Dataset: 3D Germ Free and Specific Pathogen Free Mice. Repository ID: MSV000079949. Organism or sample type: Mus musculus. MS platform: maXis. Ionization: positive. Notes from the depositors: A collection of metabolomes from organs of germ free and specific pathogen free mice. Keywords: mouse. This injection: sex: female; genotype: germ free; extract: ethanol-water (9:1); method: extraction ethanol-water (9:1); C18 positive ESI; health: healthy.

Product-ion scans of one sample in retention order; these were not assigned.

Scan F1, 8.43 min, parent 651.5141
# Mass	INTENSITY
163.892	4
199.047	4
319.221	5
321.240	100
322.242	23
323.219	7
323.255	12
324.218	5
349.273	6
351.243	12
353.266	21
354.273	9
373.214	10
599.415	4
648.445	5
649.434	4
649.452	4
649.536	4

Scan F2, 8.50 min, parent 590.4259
# Mass	INTENSITY
108.086	55
115.077	41
117.089	46
137.105	41
157.121	34
175.130	41
233.184	28
261.073	29
262.191	34
263.200	27
290.223	23
291.225	25
334.217	23
353.268	39
418.266	40
419.272	24
530.396	24
590.430	100

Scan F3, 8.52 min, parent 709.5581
# Mass	INTENSITY
184.074	4
318.397	2
321.038	2
351.246	3
352.160	2
353.267	100
354.271	14
355.272	5
363.760	2
377.301	2
378.185	2
378.296	5
379.235	2
379.281	69
380.284	25
381.289	5
651.418	2
707.396	2

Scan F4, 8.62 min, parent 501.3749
# Mass	INTENSITY
109.067	9
167.076	11
169.049	21
170.975	9
181.043	10
183.070	10
195.063	15
197.082	17
211.058	9
219.177	10
221.053	11
223.063	9
225.156	9
240.116	9
265.248	9
320.294	9
355.154	9
501.375	100

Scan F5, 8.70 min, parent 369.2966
# Mass	INTENSITY
107.089	6
124.089	6
137.139	6
141.129	6
151.036	6
176.089	6
179.181	6
205.165	8
230.086	6
256.171	7
278.936	6
311.304	7
320.066	7
324.322	16
335.297	7
336.295	7
367.285	6
369.298	100

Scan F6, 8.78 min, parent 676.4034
# Mass	INTENSITY
81.071	20
115.106	14
209.085	15
232.174	13
260.163	20
267.124	16
288.166	22
306.168	54
309.133	19
315.192	13
325.280	15
378.265	13
419.285	13
556.322	13
616.377	43
617.388	19
674.376	16
676.400	100

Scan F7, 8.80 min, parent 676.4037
# Mass	INTENSITY
102.067	13
117.090	13
131.094	15
184.071	16
209.122	14
260.163	18
263.239	15
274.167	13
288.160	16
295.114	14
306.169	16
364.301	14
502.497	12
504.248	28
528.491	13
556.356	18
617.384	19
676.403	100

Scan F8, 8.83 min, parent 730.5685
# Mass	INTENSITY
109.847	11
170.202	10
175.138	10
184.073	100
185.080	11
217.110	11
289.148	12
301.177	14
359.250	11
391.281	12
404.216	12
416.282	15
419.290	10
423.268	10
451.302	10
457.296	11
502.849	10
505.353	11

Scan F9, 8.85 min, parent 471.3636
# Mass	INTENSITY
97.100	10
142.949	10
154.140	15
157.023	8
161.138	9
164.922	9
171.972	8
184.202	9
216.183	9
234.130	10
236.068	8
253.098	8
269.216	8
298.137	9
321.723	10
361.189	10
425.294	8
471.364	100

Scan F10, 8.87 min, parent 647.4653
# Mass	INTENSITY
89.061	7
124.120	6
132.102	7
165.090	7
209.076	7
279.096	7
283.169	9
286.174	7
300.296	7
339.229	7
347.172	9
365.201	8
394.227	9
441.302	8
504.331	10
527.929	7
627.482	7
647.470	100

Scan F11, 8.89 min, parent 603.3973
# Mass	INTENSITY
151.065	12
223.147	11
239.093	16
301.184	12
307.197	12
318.181	11
325.213	13
334.123	13
361.208	23
373.313	11
390.194	11
409.270	31
491.270	32
521.394	25
522.407	13
543.375	32
544.369	16
603.399	100

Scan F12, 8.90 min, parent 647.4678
# Mass	INTENSITY
117.090	12
123.042	11
131.076	15
175.033	11
182.898	13
222.136	13
241.075	12
263.122	12
292.745	11
305.245	11
317.058	11
325.179	11
335.202	11
341.189	11
348.859	12
423.238	12
504.329	19
647.464	100

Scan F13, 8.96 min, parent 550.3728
# Mass	INTENSITY
133.068	15
190.120	31
204.184	13
217.124	27
223.060	16
230.154	24
235.131	23
258.149	41
276.159	100
277.160	35
323.107	14
336.178	20
378.225	27
379.226	18
433.296	19
434.288	17
548.359	17
550.371	54

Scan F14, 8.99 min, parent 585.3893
# Mass	INTENSITY
82.026	15
242.118	23
260.136	15
278.139	28
281.133	28
283.264	17
293.184	15
294.124	14
310.978	13
317.185	17
318.189	14
335.202	18
356.183	14
413.234	20
421.255	100
422.255	16
528.317	15
585.384	51

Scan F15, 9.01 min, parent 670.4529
# Mass	INTENSITY
108.089	35
117.092	59
157.103	100
186.124	60
215.145	44
273.182	31
274.190	49
331.206	53
331.228	40
332.183	32
361.212	79
377.303	34
389.250	34
390.255	33
482.283	31
495.300	37
608.419	39
670.453	70

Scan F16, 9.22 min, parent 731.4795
# Mass	INTENSITY
87.044	8
184.073	100
252.888	9
266.185	7
323.157	8
371.180	11
372.227	7
373.230	9
377.191	7
384.235	8
401.268	8
449.376	8
478.353	8
492.023	8
537.387	13
619.364	8
671.464	13
731.482	31

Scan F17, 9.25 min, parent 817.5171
# Mass	INTENSITY
113.058	15
124.089	16
184.074	100
299.074	15
307.197	16
307.231	16
311.167	17
330.831	14
363.266	15
366.367	14
408.375	16
537.398	74
698.483	16
756.620	17
757.503	30
758.494	16
759.506	15
817.513	90

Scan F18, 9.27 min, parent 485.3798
# Mass	INTENSITY
87.081	13
95.085	16
137.006	9
158.093	11
184.066	9
207.100	12
211.173	10
225.072	11
238.167	14
253.142	12
259.081	11
261.149	10
267.197	10
285.139	11
327.196	13
385.243	16
439.241	10
485.379	100

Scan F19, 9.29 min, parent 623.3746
# Mass	INTENSITY
107.046	24
129.056	17
193.087	21
239.090	29
276.118	16
279.131	24
280.151	21
299.167	26
313.169	20
340.173	29
391.265	24
511.250	17
521.394	18
537.382	19
562.369	19
621.356	27
621.401	19
623.374	100

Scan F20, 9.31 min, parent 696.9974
# Mass	INTENSITY
117.106	29
157.106	56
175.135	53
186.126	100
204.160	34
206.140	32
215.144	65
233.172	40
244.165	56
273.183	32
291.267	21
331.210	44
389.251	25
429.302	21
447.288	28
465.345	21
505.336	28
506.335	22

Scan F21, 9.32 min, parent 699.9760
# Mass	INTENSITY
117.092	67
157.123	45
175.131	86
184.073	100
186.124	79
233.174	73
249.223	36
273.200	39
377.292	41
385.231	44
390.250	43
492.289	41
505.326	62
537.388	36
563.372	49
622.412	39
698.454	41
699.980	81

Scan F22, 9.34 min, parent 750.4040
# Mass	INTENSITY
184.069	21
184.890	15
218.883	14
279.275	14
385.232	74
386.233	20
387.284	43
436.329	15
577.509	14
611.521	15
709.385	100
710.384	73
711.211	19
711.373	58
712.388	22
713.380	19
746.445	15
748.453	15

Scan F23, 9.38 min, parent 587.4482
# Mass	INTENSITY
71.914	14
109.106	14
125.057	13
139.073	15
149.134	12
163.117	14
204.184	12
224.051	12
232.126	15
235.165	13
284.107	12
285.250	16
427.169	19
432.328	12
450.519	15
539.353	12
569.522	12
587.447	100

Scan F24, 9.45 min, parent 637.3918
# Mass	INTENSITY
193.088	13
205.133	11
210.085	11
211.095	100
251.092	25
269.106	13
271.115	18
273.127	10
279.134	14
317.171	11
325.160	11
353.114	13
466.254	12
525.291	16
575.350	11
576.384	11
635.381	22
637.392	82

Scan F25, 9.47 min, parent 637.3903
# Mass	INTENSITY
121.100	24
175.130	18
209.081	76
210.084	22
211.096	100
212.097	19
244.168	21
251.091	34
252.096	17
253.109	21
325.158	25
334.165	21
335.164	17
466.254	17
523.245	26
634.412	18
635.379	94
637.392	78

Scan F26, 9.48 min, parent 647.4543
# Mass	INTENSITY
101.058	12
284.149	30
396.274	32
403.243	21
408.234	13
441.290	13
442.288	14
456.296	19
478.275	13
479.270	15
515.378	19
568.418	31
586.412	16
590.403	100
591.410	17
645.437	28
645.490	20
647.459	39

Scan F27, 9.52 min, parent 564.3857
# Mass	INTENSITY
128.072	25
156.065	22
258.137	18
263.161	17
273.147	17
280.120	24
322.205	21
370.260	47
370.300	21
371.256	29
392.243	54
482.384	50
483.383	19
504.227	16
504.361	45
505.367	39
561.380	22
564.386	100

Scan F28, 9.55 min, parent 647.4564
# Mass	INTENSITY
132.081	17
132.103	23
145.084	15
147.114	15
195.103	17
241.110	19
291.148	15
306.223	15
373.217	16
400.253	15
450.274	14
533.309	16
568.421	21
590.416	15
591.393	17
645.444	39
645.499	16
647.453	100

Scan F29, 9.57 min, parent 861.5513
# Mass	INTENSITY
347.245	14
349.233	13
415.177	70
416.181	29
471.237	59
471.292	18
472.242	27
527.299	100
528.305	51
537.396	55
563.231	17
581.239	67
619.283	19
637.299	40
638.300	22
675.350	19
693.355	18
731.409	14

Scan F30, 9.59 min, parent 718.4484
# Mass	INTENSITY
107.093	10
175.130	12
184.074	24
186.125	11
215.142	16
233.172	11
243.138	17
277.107	10
334.163	13
352.173	11
371.188	12
389.253	14
447.294	14
505.326	10
658.425	16
714.456	12
716.433	28
718.447	100

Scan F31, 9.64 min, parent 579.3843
# Mass	INTENSITY
143.020	14
144.020	15
152.074	14
181.099	13
238.103	22
254.279	14
363.254	12
403.249	13
408.078	13
449.248	19
467.266	14
492.543	19
505.320	13
536.366	15
576.382	21
577.372	62
577.433	16
579.386	100

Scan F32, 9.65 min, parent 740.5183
# Mass	INTENSITY
157.123	13
228.112	13
247.094	17
251.121	16
316.163	17
344.153	20
362.162	15
395.218	12
467.315	12
538.389	18
541.360	13
663.491	15
713.507	35
714.514	20
736.456	13
737.448	14
738.443	31
740.517	100

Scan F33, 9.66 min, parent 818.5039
# Mass	INTENSITY
124.087	7
140.905	9
173.116	8
184.073	28
289.208	7
305.244	7
332.187	10
369.781	8
392.213	7
397.174	10
537.395	28
538.402	20
541.475	7
735.522	11
757.492	9
758.489	8
816.486	10
818.507	100

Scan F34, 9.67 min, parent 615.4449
# Mass	INTENSITY
75.040	6
89.065	6
98.078	7
100.117	7
145.904	5
177.113	12
178.118	6
239.141	6
254.114	6
284.160	7
326.169	6
335.261	7
347.124	5
428.135	6
533.419	5
569.503	6
613.505	8
615.442	100

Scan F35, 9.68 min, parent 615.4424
# Mass	INTENSITY
127.065	6
134.095	6
135.116	6
177.114	7
177.159	6
238.103	7
253.120	7
257.197	6
265.122	7
276.138	6
294.205	8
311.283	6
318.145	7
329.202	6
428.895	7
488.141	7
499.151	6
615.443	100

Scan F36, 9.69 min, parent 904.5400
# Mass	INTENSITY
132.072	15
158.887	15
185.074	14
243.092	14
305.982	15
326.111	16
377.214	14
386.193	17
391.307	14
394.297	16
467.292	15
537.393	49
560.336	14
844.562	15
845.517	15
900.574	15
902.495	29
904.539	100

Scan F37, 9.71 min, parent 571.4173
# Mass	INTENSITY
121.065	16
147.116	15
149.058	26
154.088	14
177.135	16
178.160	15
190.100	14
196.060	14
205.125	14
209.080	14
209.110	16
213.075	14
225.022	15
320.301	14
340.203	16
533.272	15
569.437	14
571.416	100

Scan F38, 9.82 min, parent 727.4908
# Mass	INTENSITY
184.073	88
261.151	17
288.157	16
306.168	36
315.210	17
324.178	20
326.166	13
361.209	46
362.213	12
366.191	30
367.194	14
388.248	36
389.252	15
555.336	17
560.395	21
615.360	20
672.440	23
727.487	100

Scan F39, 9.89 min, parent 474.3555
# Mass	INTENSITY
86.095	10
110.078	6
138.095	6
149.024	15
153.053	6
169.086	8
169.104	6
173.040	6
187.077	6
215.007	6
250.105	10
362.230	42
363.234	7
404.204	6
413.262	6
466.816	6
472.350	6
474.354	100

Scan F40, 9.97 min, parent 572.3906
# Mass	INTENSITY
121.068	16
125.072	14
149.062	16
202.124	19
230.115	17
242.104	17
248.131	55
266.140	44
288.120	20
400.248	27
401.244	17
402.256	18
413.271	19
460.261	30
460.340	15
512.369	15
569.419	22
572.394	100

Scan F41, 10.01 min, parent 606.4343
# Mass	INTENSITY
121.104	22
149.097	43
189.132	20
208.131	19
217.126	35
235.133	36
258.149	100
276.159	95
277.162	21
304.153	19
322.165	45
336.179	78
364.176	38
382.183	26
434.288	48
494.307	27
521.580	18
606.433	67

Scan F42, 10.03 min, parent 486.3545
# Mass	INTENSITY
73.910	14
135.117	19
148.980	11
149.098	12
171.118	15
195.063	10
209.084	12
228.231	10
259.040	11
262.140	12
295.154	11
316.212	13
321.158	11
374.230	27
376.236	11
377.378	13
453.342	12
486.357	100

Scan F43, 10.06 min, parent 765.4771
# Mass	INTENSITY
98.070	16
184.073	54
225.234	18
269.190	18
339.177	24
388.249	23
392.240	18
406.183	20
477.311	16
543.368	16
575.434	16
607.042	17
625.516	23
628.409	21
705.453	31
763.459	38
763.561	19
765.476	100

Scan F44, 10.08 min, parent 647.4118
# Mass	INTENSITY
94.963	10
99.089	11
183.100	11
199.083	11
235.129	17
263.127	31
281.140	25
299.151	16
475.266	16
476.264	14
477.349	10
533.309	12
535.286	13
587.394	18
588.389	10
644.422	18
645.487	42
647.414	100

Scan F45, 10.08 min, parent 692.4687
# Mass	INTENSITY
212.073	10
246.098	10
341.238	8
348.146	8
498.343	16
499.352	9
520.322	10
521.329	8
580.334	11
610.466	11
611.470	13
632.452	23
633.455	27
634.440	10
689.519	100
690.516	33
690.613	12
692.470	95

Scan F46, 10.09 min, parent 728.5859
# Mass	INTENSITY
125.005	7
184.074	100
221.140	6
233.143	10
247.097	7
271.219	6
297.313	7
338.146	6
361.216	8
414.266	8
447.318	7
491.347	9
496.331	8
561.403	7
562.363	7
668.437	7
685.435	19
686.442	8

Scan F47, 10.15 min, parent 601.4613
# Mass	INTENSITY
142.021	5
162.908	5
169.044	7
173.136	5
183.148	7
212.107	5
220.105	6
237.156	6
243.135	5
323.242	5
421.252	11
465.463	5
479.919	6
521.826	5
554.479	7
597.188	5
599.663	6
601.464	100

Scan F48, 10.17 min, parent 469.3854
# Mass	INTENSITY
95.089	9
109.104	11
110.109	11
121.111	12
125.056	10
144.068	11
148.981	10
163.144	10
188.904	11
209.122	12
225.069	11
290.257	12
301.782	11
321.205	11
432.423	10
466.534	16
467.323	20
469.384	100

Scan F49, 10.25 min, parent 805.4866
# Mass	INTENSITY
149.059	18
150.064	13
184.072	39
184.092	14
415.173	100
416.176	32
471.235	83
472.239	24
527.301	73
528.300	49
529.304	12
563.224	35
564.233	29
582.325	14
675.347	25
731.412	19
787.475	13
803.556	24

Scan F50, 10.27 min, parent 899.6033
# Mass	INTENSITY
118.098	10
168.892	11
177.118	8
219.007	9
219.174	25
220.173	7
233.149	8
275.201	8
293.208	8
329.181	8
430.342	8
459.334	9
463.189	7
567.309	7
577.384	8
597.432	8
791.577	11
899.603	100

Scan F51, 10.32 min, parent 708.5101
# Mass	INTENSITY
85.104	13
184.073	49
185.071	15
468.564	13
495.267	65
496.274	20
551.327	100
552.325	28
553.343	20
607.392	72
607.485	15
608.389	60
624.484	16
663.451	95
664.451	51
665.460	15
706.478	23
706.540	19

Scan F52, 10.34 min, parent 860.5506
# Mass	INTENSITY
110.020	6
208.134	6
283.159	6
298.233	6
378.195	12
388.235	6
389.223	7
415.180	7
461.354	6
471.247	7
593.401	7
688.481	6
693.465	6
800.523	11
801.521	14
858.529	12
858.698	7
860.547	100

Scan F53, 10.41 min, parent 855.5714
# Mass	INTENSITY
115.053	12
184.074	16
189.142	20
193.144	12
194.120	13
275.050	13
337.164	13
372.174	13
378.188	18
387.225	12
415.225	18
421.250	19
433.229	14
685.431	14
686.437	12
686.578	12
688.464	16
855.569	100

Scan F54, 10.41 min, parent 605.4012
# Mass	INTENSITY
179.069	13
215.185	11
227.095	10
272.196	9
282.313	11
308.114	9
353.209	9
405.284	9
436.305	10
476.373	11
478.514	10
494.291	9
538.597	8
545.391	10
602.448	8
603.414	18
603.425	10
605.403	100

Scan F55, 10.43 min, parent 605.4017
# Mass	INTENSITY
113.066	13
179.069	18
225.076	20
227.093	20
227.118	11
433.258	13
489.313	14
490.318	33
493.280	15
494.284	17
495.301	13
545.378	17
546.383	15
547.382	14
602.437	75
602.511	13
603.436	63
605.401	100

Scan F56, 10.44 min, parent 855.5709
# Mass	INTENSITY
117.094	15
190.116	18
192.112	23
193.110	21
316.215	17
331.156	18
378.195	17
387.237	17
415.218	39
433.233	30
477.262	16
572.401	22
685.449	30
686.431	18
689.472	21
792.584	16
795.518	16
855.569	100

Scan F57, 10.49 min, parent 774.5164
# Mass	INTENSITY
87.043	15
110.075	27
111.078	21
116.081	25
162.883	17
236.927	16
334.168	20
343.206	16
350.169	17
385.269	15
546.473	15
579.308	16
636.548	15
686.451	15
770.524	20
771.533	21
772.497	45
774.515	100

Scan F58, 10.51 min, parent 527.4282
# Mass	INTENSITY
90.977	11
97.100	10
121.066	10
136.126	11
146.909	9
156.986	10
173.085	9
174.122	9
240.135	11
279.199	11
289.212	10
312.238	12
330.080	12
411.458	11
427.301	11
449.171	10
525.294	19
527.428	100

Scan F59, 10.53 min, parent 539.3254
# Mass	INTENSITY
157.879	14
243.058	14
283.277	16
284.292	14
311.289	21
311.313	14
341.249	14
371.161	22
372.174	28
392.323	15
396.947	14
402.316	14
442.217	14
497.273	100
498.286	51
499.283	20
537.385	23
539.331	25

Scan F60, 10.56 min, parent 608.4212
# Mass	INTENSITY
153.093	23
167.060	19
219.122	21
242.306	19
250.968	18
255.133	18
282.319	44
286.225	19
297.108	19
351.176	24
355.077	27
368.210	24
449.407	20
485.550	20
495.289	26
605.398	69
606.421	66
608.430	100

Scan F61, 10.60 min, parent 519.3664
# Mass	INTENSITY
96.106	11
120.055	12
123.046	11
124.090	17
127.076	12
135.119	13
144.981	11
189.164	12
206.043	12
207.172	12
275.125	12
296.149	14
305.172	13
354.222	12
407.236	38
407.287	12
517.416	34
519.364	100

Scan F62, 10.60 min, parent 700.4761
# Mass	INTENSITY
101.062	11
131.165	10
183.060	10
184.074	19
193.085	11
215.170	10
285.129	10
320.150	13
342.773	11
383.277	11
491.119	10
528.334	13
589.357	15
640.448	13
645.485	12
697.501	13
697.593	10
700.473	100

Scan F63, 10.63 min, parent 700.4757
# Mass	INTENSITY
162.101	17
227.130	21
257.013	18
265.074	15
267.023	17
277.111	15
279.090	15
282.097	15
295.080	15
304.965	15
320.145	42
322.167	19
404.348	16
429.272	15
454.254	15
505.338	16
641.464	17
700.469	100

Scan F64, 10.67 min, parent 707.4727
# Mass	INTENSITY
184.072	25
210.077	10
234.032	11
383.234	11
439.206	11
495.261	34
534.349	15
551.327	13
552.326	13
607.391	20
646.464	17
647.466	11
663.454	18
664.449	16
704.513	11
705.474	23
705.521	10
707.470	100

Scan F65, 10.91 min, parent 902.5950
# Mass	INTENSITY
54.967	11
157.120	10
203.134	10
213.098	10
242.292	14
274.933	12
314.182	10
343.764	10
367.135	12
370.156	16
406.187	23
512.143	13
523.042	11
787.402	10
898.580	10
899.536	12
900.591	41
902.592	100

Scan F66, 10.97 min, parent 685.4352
# Mass	INTENSITY
153.056	9
203.132	9
231.088	9
259.216	8
266.110	9
273.140	9
295.246	8
296.187	12
314.199	10
315.187	10
366.143	9
499.209	9
510.320	8
546.388	8
683.159	8
683.424	12
683.621	10
685.433	100

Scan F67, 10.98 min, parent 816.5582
# Mass	INTENSITY
87.047	15
117.094	10
153.083	13
158.126	11
175.147	10
184.072	11
195.012	11
200.123	11
281.094	10
283.115	14
335.271	10
341.293	10
482.295	10
506.926	10
704.421	10
792.018	14
814.546	18
816.559	100

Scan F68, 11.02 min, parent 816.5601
# Mass	INTENSITY
101.063	9
140.081	8
200.120	8
203.129	8
253.190	10
261.121	8
281.096	8
283.120	8
293.171	13
320.155	12
325.136	10
338.212	8
363.164	8
464.307	15
756.544	16
814.549	32
814.741	10
816.559	100

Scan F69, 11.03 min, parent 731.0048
# Mass	INTENSITY
117.092	30
117.107	35
124.096	36
157.121	37
177.122	56
184.076	100
195.152	36
206.146	29
287.153	27
293.201	30
313.835	30
347.172	36
389.278	28
477.310	27
671.443	29
685.547	30
688.441	31
728.505	60

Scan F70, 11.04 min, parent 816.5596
# Mass	INTENSITY
96.094	7
186.131	6
194.121	6
201.111	6
203.098	6
263.061	7
293.175	8
366.227	7
378.163	7
382.184	12
439.188	7
466.292	9
645.476	7
700.602	7
814.539	34
814.703	7
815.041	9
816.559	100

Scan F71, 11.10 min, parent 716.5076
# Mass	INTENSITY
166.091	18
199.164	21
206.985	19
279.151	18
293.234	19
294.123	19
335.217	33
369.203	31
371.157	19
391.286	37
401.193	18
424.186	22
463.306	19
519.358	23
538.508	18
575.496	34
703.402	25
716.511	100

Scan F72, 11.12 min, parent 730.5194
# Mass	INTENSITY
184.073	58
237.073	20
239.098	20
273.217	14
281.099	14
314.154	13
338.954	13
371.157	13
391.319	13
618.385	13
660.448	13
685.433	26
686.439	42
687.444	17
727.469	22
727.540	13
728.499	18
730.520	100

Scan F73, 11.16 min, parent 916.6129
# Mass	INTENSITY
157.118	11
207.137	11
232.111	13
333.135	11
333.237	12
336.821	11
365.269	10
367.240	10
379.248	11
392.808	10
494.990	10
618.220	10
618.393	10
671.396	12
787.070	11
854.577	10
914.601	18
916.612	100

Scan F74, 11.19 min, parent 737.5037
# Mass	INTENSITY
184.074	31
193.088	13
202.048	11
206.132	11
239.089	22
282.030	9
369.223	15
411.204	9
451.242	10
569.390	16
569.499	10
585.270	10
673.476	12
675.464	16
733.492	15
734.513	42
735.500	100
737.505	22
